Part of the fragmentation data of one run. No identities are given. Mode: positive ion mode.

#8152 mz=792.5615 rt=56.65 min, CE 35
356.215:36 357.039:42 447.092:35 461.336:38 472.146:36 519.527:36 537.433:49 565.519:50 614.471:77 636.502:41 645.605:57 723.413:41 730.307:46 775.417:100

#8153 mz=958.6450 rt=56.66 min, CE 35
564.434:36 617.615:38 650.484:30 656.472:33 659.442:32 660.522:32 663.579:100 664.645:32 681.494:42 843.639:43 859.663:30 891.292:40 897.849:30 939.849:28

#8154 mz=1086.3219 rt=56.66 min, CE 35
325.123:22 327.922:21 340.959:44 342.036:59 355.208:100 355.915:26 371.084:24 428.988:41 429.912:31 445.854:26 739.366:20 1036.918:39 1037.937:22 1069.193:34

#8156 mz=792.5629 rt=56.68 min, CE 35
269.216:4 287.215:6 309.235:30 361.347:8 595.482:19 613.362:100 614.390:4 757.213:12

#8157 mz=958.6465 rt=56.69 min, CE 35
367.164:41 542.413:45 551.501:32 581.430:37 599.619:100 617.463:78 654.532:45 659.607:41 663.254:44 679.451:55 692.538:34 731.798:31 869.779:50 899.979:29

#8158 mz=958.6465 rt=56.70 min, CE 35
419.381:66 519.381:54 618.505:82 651.642:56 663.669:85 669.149:54 671.744:67 681.050:100 703.595:58 706.442:56 859.784:49 871.688:58 917.984:91 941.580:98

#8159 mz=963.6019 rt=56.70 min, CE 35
521.336:6 683.321:100 684.418:5 801.521:7

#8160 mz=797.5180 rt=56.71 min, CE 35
493.339:42 545.285:100 546.188:5

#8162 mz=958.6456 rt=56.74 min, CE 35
337.325:7 599.408:23 617.399:100 761.318:6

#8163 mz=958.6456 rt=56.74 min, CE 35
478.307:34 618.647:100 649.355:41 660.730:35 663.812:34 702.191:31 703.651:34 705.476:66 845.611:73 870.734:28 882.669:30 891.723:44 925.598:32 941.487:37

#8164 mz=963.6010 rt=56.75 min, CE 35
521.368:6 683.383:100 684.405:3 801.501:6

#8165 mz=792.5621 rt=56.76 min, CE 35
281.209:24 309.341:56 355.091:65 370.880:25 373.003:25 444.694:28 504.086:33 589.129:23 612.868:42 613.579:100 631.690:33 634.384:26 647.383:24 747.586:24

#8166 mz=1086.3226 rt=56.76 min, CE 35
325.273:28 341.203:85 355.073:70 355.919:33 360.337:37 370.910:34 428.879:78 430.067:81 502.867:54 504.060:28 750.443:47 998.089:49 1038.206:100 1053.040:25

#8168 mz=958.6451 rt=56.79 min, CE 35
337.333:6 599.428:24 617.476:100 761.235:7

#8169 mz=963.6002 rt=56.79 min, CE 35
521.375:5 683.392:100 684.466:4 801.519:6

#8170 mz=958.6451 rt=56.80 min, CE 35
583.507:43 617.661:66 618.425:88 633.420:38 635.560:28 665.892:49 681.025:58 769.728:31 831.571:33 839.869:28 899.616:34 913.745:34 940.975:100 941.674:35

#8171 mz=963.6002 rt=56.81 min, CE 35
521.357:6 683.380:100 684.398:32 801.523:5

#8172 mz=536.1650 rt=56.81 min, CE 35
281.035:97 298.764:7 502.894:68 518.114:17 518.799:100

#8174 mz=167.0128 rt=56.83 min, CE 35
125.977:100 146.294:7

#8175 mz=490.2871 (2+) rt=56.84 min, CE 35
319.213:11 350.340:100

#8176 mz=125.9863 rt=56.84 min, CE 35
85.051:100

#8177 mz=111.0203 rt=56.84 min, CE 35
90.719:100 99.461:16

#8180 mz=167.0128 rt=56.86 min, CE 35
125.995:100

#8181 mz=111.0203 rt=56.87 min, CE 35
88.062:100 92.087:5 96.862:58 102.009:34 107.970:24

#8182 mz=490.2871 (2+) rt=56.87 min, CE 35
319.251:11 350.333:100

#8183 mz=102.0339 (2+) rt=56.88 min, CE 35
81.715:100 90.489:12

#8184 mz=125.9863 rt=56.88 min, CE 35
85.008:100

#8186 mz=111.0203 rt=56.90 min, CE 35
67.081:9 82.043:16 104.999:9 108.148:100

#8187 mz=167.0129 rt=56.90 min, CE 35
125.996:100

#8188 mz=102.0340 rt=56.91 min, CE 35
89.888:100 99.098:8

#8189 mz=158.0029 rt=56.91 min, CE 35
107.039:19 116.999:100

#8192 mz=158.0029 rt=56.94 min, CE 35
97.031:16 107.050:22 116.014:6 117.020:100 118.035:4

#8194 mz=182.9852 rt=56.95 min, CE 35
137.938:3 138.981:20 141.965:100

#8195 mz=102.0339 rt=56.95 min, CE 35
86.998:12 93.073:6 94.969:11 99.061:100

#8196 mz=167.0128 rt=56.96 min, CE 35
125.987:100 149.113:3

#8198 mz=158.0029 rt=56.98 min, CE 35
97.029:16 107.004:20 115.053:3 116.015:4 117.008:100 118.023:5

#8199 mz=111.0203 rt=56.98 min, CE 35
87.961:5 89.958:100 96.938:3

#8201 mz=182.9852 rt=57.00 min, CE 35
139.007:17 141.967:100

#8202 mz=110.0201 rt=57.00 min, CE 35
105.036:100 106.894:10 108.135:66

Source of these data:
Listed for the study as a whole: Physcomitrium patens, blank sample
Acquired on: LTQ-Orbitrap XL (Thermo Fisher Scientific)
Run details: organism: Physcomitrium patens; treatment: 18O treatment; strain: Gransden; tissue: gametophore
Title: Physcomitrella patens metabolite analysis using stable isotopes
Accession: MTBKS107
